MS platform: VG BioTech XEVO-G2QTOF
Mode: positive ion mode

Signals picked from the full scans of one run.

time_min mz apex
4.30 609.164 6.6e3
4.30 627.175 7.2e3
4.30 254.153 1.7e3
4.30 610.168 2.0e3
4.32 254.153 1.3e3
4.34 195.101 1.4e3
4.34 759.485 1.0e3
4.36 436.371 1.1e3
4.36 191.143 4.3e3
4.36 596.416 1.9e3
4.36 449.108 1.1e3
4.37 133.101 2.4e3
4.37 209.153 2.0e3
4.37 287.055 1.7e3
4.37 758.469 2.3e4
4.37 434.363 2.2e4
4.38 398.715 1.0e3
4.42 317.066 1.2e3
4.43 648.213 3.2e3
4.45 834.278 1.6e3
4.45 758.478 9.5e2
4.46 755.423 2.7e3
4.46 917.476 3.3e4
4.46 593.370 2.5e4
4.46 405.174 1.1e3
4.46 756.427 1.2e3
4.46 594.374 9.3e3
4.47 834.274 1.3e3
4.49 433.113 2.7e3
4.49 630.207 1.5e3
4.50 742.476 7.7e3
4.50 630.203 2.7e3
4.51 434.363 2.3e3
4.51 596.414 6.6e3
4.51 648.213 5.6e3
4.51 597.434 9.8e2
4.51 743.501 9.6e2
4.52 636.249 1.4e3
4.52 209.154 1.5e3
4.53 608.291 9.2e2
